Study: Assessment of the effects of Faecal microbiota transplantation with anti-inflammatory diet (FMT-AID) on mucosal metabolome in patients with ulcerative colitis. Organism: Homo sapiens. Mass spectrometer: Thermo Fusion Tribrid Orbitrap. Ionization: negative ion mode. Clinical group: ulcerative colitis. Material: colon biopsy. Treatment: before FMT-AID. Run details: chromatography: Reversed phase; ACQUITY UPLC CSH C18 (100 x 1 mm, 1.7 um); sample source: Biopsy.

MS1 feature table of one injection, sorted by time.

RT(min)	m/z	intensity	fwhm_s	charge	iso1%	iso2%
1.20	541.035	2.7e4	42	-	-	-
1.20	114.024	2.2e4	23	-	-	-
1.20	258.974	1.8e4	16	-	-	-
1.20	160.030	1.2e4	20	-	-	-
1.23	300.040	7.8e4	42	-	-	-
1.23	356.991	7.5e4	32	-	-	-
1.23	259.031	5.0e4	23	-	-	-
1.23	200.934	3.8e4	30	-	-	-
1.23	271.827	2.0e4	27	-	-	-
1.23	78.919	2.0e4	25	-	-	-
1.23	80.917	2.0e4	28	-	-	-
1.23	143.970	2.0e4	25	-	-	-
1.23	298.963	1.6e4	30	-	-	-
1.23	295.094	1.6e4	12	-	-	-
1.23	192.968	1.2e4	12	-	-	-
1.23	288.950	1.1e4	21	-	-	-
1.23	230.944	9.9e3	18	-	-	-
1.26	245.810	4.4e4	34	-	-	-
1.26	460.963	1.8e4	30	-	-	-
1.26	294.029	1.6e4	43	-	-	-
1.26	209.808	1.4e4	21	-	-	-
1.26	104.035	1.1e4	18	-	-	-
1.26	297.919	1.1e4	23	-	-	-
1.29	310.979	1.8e4	21	-	-	-
1.29	188.866	1.3e4	14	-	-	-
1.29	144.030	1.1e4	35	-	-	-
1.29	151.874	1.0e4	20	-	-	-
1.29	237.989	8.7e3	11	-	-	-
1.32	156.925	9.9e4	30	-	-	-
1.32	172.843	2.7e4	35	-	-	-
1.32	288.987	2.1e4	21	-	-	-
1.32	266.989	2.1e4	23	-	-	-
1.32	208.983	2.0e4	27	-	-	-
1.32	318.997	2.0e4	21	-	-	-
1.32	275.890	1.5e4	20	-	-	-
1.32	278.899	1.2e4	18	-	-	-
1.32	255.817	9.9e3	11	-	-	-
1.35	198.918	4.5e4	27	-	-	-
1.35	252.905	3.9e4	25	-	-	-
1.35	336.888	1.9e4	23	-	-	-
1.35	330.870	1.7e4	19	-	-	-
1.35	156.866	1.6e4	34	-	-	-
1.35	208.867	1.6e4	39	-	-	-
1.35	161.914	1.2e4	25	-	-	-
1.35	283.835	1.2e4	14	-	-	-
1.35	132.868	1.1e4	11	-	-	-
1.35	133.018	1.0e4	9	-	-	-
1.35	270.868	1.0e4	7	-	-	-
1.38	259.808	1.2e5	44	-	-	-
1.38	221.835	8.5e4	28	-	-	-
1.38	223.832	5.5e4	28	-	-	-
1.38	268.870	2.6e4	35	-	-	-
1.38	154.869	2.3e4	27	-	-	-
1.38	136.918	1.5e4	30	-	-	-
1.38	254.902	1.2e4	19	-	-	-
1.38	159.939	1.0e4	18	-	-	-
1.38	225.829	9.1e3	12	-	-	-
1.41	257.811	1.2e5	44	-	-	-
1.41	261.805	3.5e4	42	-	-	-
1.41	174.840	2.7e4	39	-	-	-
1.41	206.870	2.6e4	35	-	-	-
1.41	287.052	2.4e4	41	-	-	-
1.41	274.887	2.1e4	16	-	-	-
1.41	408.992	1.7e4	27	-	-	-
1.41	218.896	1.3e4	27	-	-	-
1.41	440.952	1.2e4	20	-	-	-
1.41	498.941	1.2e4	18	-	-	-
1.41	492.923	1.0e4	12	-	-	-
1.41	80.976	1.0e4	23	-	-	-
1.43	173.539	4.2e4	32	-	-	-
1.43	216.899	3.1e4	30	-	-	-
1.43	300.026	2.5e4	18	-	-	-
1.43	231.863	2.2e4	21	-	-	-
1.43	216.919	2.2e4	27	-	-	-
1.43	359.880	1.9e4	28	-	-	-
1.43	436.940	1.8e4	20	-	-	-
1.43	361.876	1.7e4	25	-	-	-
1.43	419.864	1.5e4	23	-	-	-
1.43	195.805	1.5e4	37	-	-	-
1.43	372.994	1.3e4	21	-	-	-
1.43	369.044	1.2e4	12	-	-	-
1.43	214.884	1.2e4	30	-	-	-
1.43	181.947	1.1e4	21	-	-	-
1.43	226.928	9.6e3	20	-	-	-
1.46	157.863	3.1e4	48	-	-	-
1.46	346.992	2.2e4	28	-	-	-
1.46	110.976	1.9e4	43	-	-	-
1.46	166.018	1.7e4	66	-	-	-
1.46	212.887	1.6e4	35	-	-	-
1.46	421.861	1.4e4	27	-	-	-
1.46	241.892	9.7e3	11	-	-	-
1.46	238.026	8.3e3	11	-	-	-
1.49	146.983	7.2e4	21	-	-	-
1.49	208.954	3.2e4	21	-	-	-
1.49	347.911	2.9e4	28	-	-	-
1.49	223.918	2.5e4	11	-	-	-
1.49	148.980	2.4e4	14	-	-	-
1.49	385.885	1.5e4	28	-	-	-
1.49	434.071	1.4e4	9	-	-	-
1.49	114.019	1.3e4	371	-	-	-
1.49	211.894	1.3e4	11	-	-	-
1.49	89.027	8.9e3	20	-	-	-
1.49	199.969	7.7e3	7	-	-	-
1.52	327.010	4.0e4	16	-	-	-
1.52	337.056	3.0e4	30	-	-	-
1.52	259.034	2.7e4	51	-	-	-
1.52	197.777	2.5e4	11	-	-	-
1.52	157.012	2.3e4	11	-	-	-
1.52	89.015	2.3e4	25	-	-	-
1.52	224.827	2.2e4	30	-	-	-
1.52	383.888	2.0e4	39	-	-	-
1.52	286.971	1.7e4	12	-	-	-
1.52	218.983	1.7e4	7	-	-	-
1.52	582.075	1.5e4	9	-	-	-
1.52	241.758	1.4e4	30	-	-	-
1.52	199.810	1.4e4	27	-	-	-
1.52	378.952	1.3e4	12	-	-	-
1.52	215.067	1.1e4	11	-	-	-
1.52	243.755	9.0e3	16	-	-	-
1.52	258.994	8.5e3	20	-	-	-
1.52	207.068	7.5e3	18	-	-	-
1.55	90.994	2.8e4	11	-	-	-
1.55	362.987	2.2e4	16	-	-	-
1.55	195.781	2.1e4	11	-	-	-
1.55	613.141	1.9e4	25	-	-	-
1.55	179.842	1.9e4	18	-	-	-
1.55	199.799	1.7e4	21	-	-	-
1.55	164.839	1.6e4	27	-	-	-
1.55	380.004	1.6e4	16	-	-	-
1.55	374.940	1.3e4	18	-	-	-
1.55	126.905	1.2e4	21	-	-	-
1.55	378.972	1.0e4	11	-	-	-
1.55	261.073	8.8e3	7	-	-	-
1.55	313.045	8.2e3	16	-	-	-
1.58	225.897	7.3e4	27	-	-	-
1.58	256.997	2.6e4	28	-	-	-
1.58	226.950	1.9e4	16	-	-	-
1.58	199.774	1.2e4	27	-	-	-
1.58	204.989	1.2e4	9	-	-	-
1.58	199.900	1.2e4	21	-	-	-
1.58	200.904	9.4e3	14	-	-	-
1.61	138.933	5.5e4	18	-	-	-
1.61	197.803	3.6e4	28	-	-	-
1.61	197.840	2.7e4	11	-	-	-
1.61	227.895	2.3e4	25	-	-	-
1.61	195.842	2.2e4	14	-	-	-
1.61	166.975	2.0e4	288	-	-	-
1.61	140.930	1.7e4	18	-	-	-
1.61	358.008	1.6e4	14	-	-	-
1.61	231.999	1.5e4	34	-	-	-
1.61	165.844	1.0e4	20	-	-	-
1.61	262.765	8.0e3	20	-	-	-
1.64	203.799	5.0e4	28	-	-	-
1.64	346.056	4.9e4	23	-	-	-
1.64	197.902	3.5e4	27	-	-	-
1.64	161.850	3.5e4	28	-	-	-
1.64	197.838	2.9e4	28	-	-	-
1.64	91.013	2.9e4	67	-	-	-
1.64	195.815	2.4e4	23	-	-	-
1.64	195.841	2.4e4	30	-	-	-
1.64	96.922	1.9e4	25	-	-	-
1.64	199.836	1.4e4	25	-	-	-
1.64	170.871	1.2e4	21	-	-	-
1.64	195.820	1.0e4	14	-	-	-
1.64	181.917	9.3e3	21	-	-	-
1.64	158.847	8.8e3	23	-	-	-
1.67	154.898	1.2e5	18	-	-	-
1.67	215.869	1.1e5	27	-	-	-
1.67	156.896	7.6e4	18	-	-	-
1.67	443.679	3.1e4	14	-	-	-
1.67	265.851	2.6e4	21	-	-	-
1.67	164.839	2.2e4	12	-	-	-
1.67	187.874	2.0e4	27	-	-	-
1.67	168.944	2.0e4	20	-	-	-
1.67	144.870	1.9e4	14	-	-	-
1.67	437.688	1.8e4	14	-	-	-
1.67	222.886	1.7e4	14	-	-	-
1.67	267.848	1.6e4	25	-	-	-
1.67	150.023	1.5e4	57	-	-	-
1.67	189.871	1.4e4	23	-	-	-
1.67	314.710	1.2e4	16	-	-	-
1.67	229.874	1.1e4	18	-	-	-
1.67	254.952	9.8e3	16	-	-	-
1.67	173.093	8.7e3	9	-	-	-
1.67	213.874	7.9e3	12	-	-	-
1.67	244.094	7.7e3	7	-	-	-
1.70	196.811	9.5e4	28	1	11	-
1.70	272.000	8.0e4	73	-	-	-
1.70	217.866	7.3e4	25	-	-	-
1.70	311.038	5.3e4	23	-	-	-
1.70	125.873	4.4e4	41	-	-	-
1.70	441.682	4.3e4	14	-	-	-
1.70	439.685	3.6e4	14	-	-	-
1.70	154.919	3.3e4	25	-	-	-
1.70	163.847	3.2e4	28	-	-	-
1.70	177.845	2.9e4	27	-	-	-
1.70	217.083	2.7e4	18	-	-	-
1.70	162.842	2.5e4	20	-	-	-
1.70	316.707	2.2e4	27	-	-	-
1.70	290.929	2.1e4	20	-	-	-
1.70	150.887	2.1e4	18	-	-	-
1.70	152.884	2.0e4	21	-	-	-
1.70	146.867	1.9e4	14	-	-	-
1.70	197.802	1.7e4	35	-	-	-
1.70	211.831	1.7e4	28	-	-	-
1.70	221.843	1.5e4	27	-	-	-
1.70	156.916	1.3e4	14	-	-	-
1.70	199.873	1.2e4	21	-	-	-
1.70	275.880	1.1e4	25	-	-	-
1.70	199.801	1.1e4	12	-	-	-
1.70	159.860	1.1e4	32	-	-	-
1.70	469.713	1.1e4	12	-	-	-
1.70	318.704	1.1e4	18	-	-	-
1.70	241.794	1.0e4	20	-	-	-
1.70	122.894	1.0e4	27	-	-	-
1.70	297.733	9.7e3	20	-	-	-
1.70	224.883	9.7e3	7	-	-	-
1.70	565.049	7.9e3	12	-	-	-
1.70	213.017	7.8e3	9	-	-	-
1.70	172.868	7.6e3	12	-	-	-
1.70	243.791	7.5e3	14	-	-	-
1.70	137.899	7.1e3	11	-	-	-
1.70	254.981	7.1e3	16	-	-	-
1.73	102.957	8.3e4	30	-	-	-
1.73	224.980	4.1e4	11	-	-	-
1.73	197.814	3.5e4	27	-	-	-
1.73	104.954	3.3e4	27	-	-	-
1.73	195.817	3.3e4	25	-	-	-
1.73	203.844	2.9e4	28	-	-	-
1.73	197.778	2.7e4	14	-	-	-
1.73	135.902	2.2e4	28	-	-	-
1.73	195.781	2.2e4	12	-	-	-
1.73	219.846	2.1e4	28	-	-	-
1.73	199.811	2.0e4	16	-	-	-
1.73	266.947	2.0e4	12	-	-	-
1.73	202.998	1.5e4	7	-	-	-
1.73	264.989	1.5e4	12	-	-	-
1.73	277.770	1.4e4	23	-	-	-
1.73	226.977	1.4e4	7	-	-	-
1.73	158.893	1.2e4	20	-	-	-
1.73	219.863	1.1e4	16	-	-	-
1.73	260.767	9.9e3	23	-	-	-
1.73	168.018	8.8e3	7	-	-	-
1.76	317.882	3.2e4	14	-	-	-
1.76	174.887	2.6e4	25	-	-	-
1.76	222.830	2.1e4	30	-	-	-
1.76	264.137	1.6e4	30	-	-	-
1.76	185.057	1.3e4	25	-	-	-
1.76	206.840	1.3e4	21	-	-	-
1.76	141.019	8.5e3	9	-	-	-
1.79	315.885	5.0e4	14	-	-	-
1.79	288.923	4.6e4	16	-	-	-
1.79	286.925	4.6e4	16	-	-	-
1.79	127.870	2.8e4	35	-	-	-
1.79	250.949	2.5e4	18	-	-	-
1.79	179.842	2.3e4	20	-	-	-
1.79	290.920	1.5e4	14	-	-	-
1.79	135.027	1.4e4	7	-	-	-
1.79	264.944	1.3e4	12	-	-	-
1.79	188.908	1.3e4	18	-	-	-
1.79	353.858	1.2e4	9	-	-	-
1.79	257.961	1.0e4	14	-	-	-
1.79	276.021	1.0e4	50	-	-	-
1.82	248.979	8.7e4	14	-	-	-
1.82	192.990	2.8e4	12	-	-	-
1.82	250.976	2.7e4	16	-	-	-
1.82	270.961	2.0e4	16	-	-	-
1.82	252.946	1.9e4	16	-	-	-
1.82	181.837	1.6e4	21	-	-	-
1.82	256.094	1.5e4	14	-	-	-
1.82	135.013	1.4e4	18	-	-	-
1.82	351.862	1.3e4	9	-	-	-
1.82	239.933	1.2e4	9	-	-	-
1.82	277.913	1.1e4	14	-	-	-
1.82	121.944	1.0e4	23	-	-	-
1.85	247.965	5.6e4	16	-	-	-
1.85	136.028	4.9e4	12	-	-	-
1.85	225.846	4.5e4	12	-	-	-
1.85	181.037	3.7e4	16	-	-	-
1.85	220.855	3.6e4	25	-	-	-
1.85	203.019	3.1e4	18	-	-	-
1.85	119.947	3.1e4	32	-	-	-
1.85	92.025	3.0e4	12	-	-	-
1.85	135.048	2.4e4	11	-	-	-
1.85	135.034	2.2e4	14	-	-	-
1.85	185.875	2.0e4	27	-	-	-
1.85	135.014	2.0e4	9	-	-	-
1.85	237.936	1.9e4	11	-	-	-
1.85	235.918	1.7e4	18	-	-	-
1.85	260.978	1.6e4	9	-	-	-
1.85	234.957	1.5e4	12	-	-	-
1.85	310.979	1.5e4	27	-	-	-
1.85	256.822	1.4e4	27	-	-	-
1.85	271.006	1.0e4	12	-	-	-
1.88	220.814	9.0e4	7	-	-	-
1.88	218.817	8.8e4	7	-	-	-
1.88	128.032	8.0e4	9	-	-	-
1.88	128.051	6.8e4	9	-	-	-
1.88	259.816	6.5e4	30	-	-	-
1.88	252.900	6.1e4	12	-	-	-
1.88	286.882	3.4e4	7	-	-	-
1.88	222.811	2.5e4	5	-	-	-
1.88	262.929	2.2e4	16	-	-	-
1.88	128.031	2.2e4	16	-	-	-
1.88	128.030	2.1e4	18	-	-	-
1.88	135.035	1.9e4	12	-	-	-
1.88	249.962	1.8e4	14	-	-	-
1.88	348.888	1.8e4	11	-	-	-
1.88	184.955	1.5e4	27	-	-	-
1.88	128.048	1.5e4	16	-	-	-
1.88	253.827	1.5e4	11	-	-	-
1.88	227.905	1.3e4	7	-	-	-
1.88	243.953	1.0e4	12	-	-	-
1.88	405.029	9.6e3	16	-	-	-
1.88	206.049	9.1e3	14	-	-	-
1.88	281.043	7.0e3	19	-	-	-
1.91	254.897	4.1e4	11	-	-	-
1.91	216.985	2.8e4	18	-	-	-
1.91	331.002	1.9e4	9	-	-	-
1.91	344.015	1.8e4	11	-	-	-
1.91	350.885	1.7e4	7	-	-	-
1.91	238.025	1.3e4	25	-	-	-
1.91	341.908	1.1e4	19	-	-	-
1.91	253.982	1.1e4	14	-	-	-
1.91	275.998	1.1e4	23	-	-	-
1.91	264.981	1.1e4	21	-	-	-
1.91	315.952	9.6e3	9	-	-	-
1.91	245.114	8.4e3	9	-	-	-
1.94	128.019	9.6e4	12	-	-	-
1.94	128.038	9.3e4	12	1	14	90
1.94	214.988	8.7e4	21	-	-	-
1.94	136.892	8.1e4	9	-	-	-
1.94	342.044	7.1e4	16	1	13	-
1.94	247.985	5.7e4	19	-	-	-
1.94	129.032	5.4e4	16	-	-	-
1.94	128.018	4.7e4	12	-	-	-
1.94	348.018	3.9e4	11	-	-	-
1.94	128.052	3.5e4	11	-	-	-
1.94	135.895	3.0e4	9	-	-	-
1.94	191.025	2.5e4	18	-	-	-
1.94	210.017	2.5e4	19	-	-	-
1.94	191.016	2.0e4	14	-	-	-
1.94	350.015	1.6e4	9	-	-	-
1.94	337.019	1.6e4	9	-	-	-
1.94	128.041	1.5e4	11	-	-	-
1.94	435.959	1.3e4	23	-	-	-
1.94	248.932	1.2e4	7	-	-	-
1.94	274.984	1.0e4	14	-	-	-
1.94	526.051	1.0e4	11	-	-	-
1.97	217.016	8.8e4	11	1	12	-
1.97	247.994	7.0e4	18	-	-	-
1.97	246.935	3.5e4	11	-	-	-
1.97	91.013	2.9e4	23	-	-	-
1.97	347.048	2.3e4	14	-	-	-
1.97	441.084	2.2e4	9	-	-	-
1.97	190.990	2.2e4	18	-	-	-
1.97	128.022	2.1e4	14	-	-	-
1.97	216.020	2.0e4	11	-	-	-
1.97	228.961	1.8e4	11	-	-	-
1.97	128.045	1.7e4	16	-	-	-
1.97	424.068	1.7e4	9	-	-	-
1.97	191.031	1.6e4	14	-	-	-
1.97	310.969	1.4e4	30	-	-	-
1.97	443.136	1.4e4	11	-	-	-
1.97	128.025	1.3e4	12	-	-	-
1.97	172.042	1.3e4	12	-	-	-
1.97	430.085	1.2e4	9	-	-	-
1.97	128.194	1.2e4	14	-	-	-
1.97	210.958	1.2e4	9	-	-	-
1.97	74.025	1.0e4	27	-	-	-
1.97	196.984	9.9e3	66	-	-	-
1.97	399.010	7.3e3	18	-	-	-
2.00	128.038	9.3e4	12	1	14	90
2.00	128.032	8.7e4	9	-	-	-
2.00	213.013	6.5e4	18	-	-	-
2.00	358.047	4.8e4	16	-	-	-
2.00	308.054	4.1e4	16	-	-	-
2.00	372.974	3.2e4	18	-	-	-
2.00	128.039	3.1e4	16	-	-	-
2.00	191.014	2.6e4	19	-	-	-
2.00	128.024	2.3e4	18	-	-	-
2.00	288.120	2.2e4	16	-	-	-
2.00	191.048	2.0e4	27	-	-	-
2.00	315.050	1.9e4	14	-	-	-
2.00	394.956	1.7e4	18	-	-	-
2.00	286.056	1.7e4	12	-	-	-
2.00	191.013	1.3e4	18	-	-	-
2.00	409.018	1.2e4	12	-	-	-
2.00	268.031	1.0e4	7	-	-	-
2.00	350.062	9.4e3	11	-	-	-
2.00	235.040	9.1e3	39	-	-	-
2.00	342.034	7.9e3	21	-	-	-
2.00	78.919	7.8e3	16	-	-	-
2.03	272.958	5.0e4	23	-	-	-
2.03	264.010	3.8e4	28	-	-	-
2.03	90.994	3.0e4	37	-	-	-
2.03	271.057	2.9e4	25	-	-	-
2.03	267.953	2.6e4	21	-	-	-
2.03	191.025	2.5e4	16	-	-	-
2.03	213.002	2.0e4	39	-	-	-
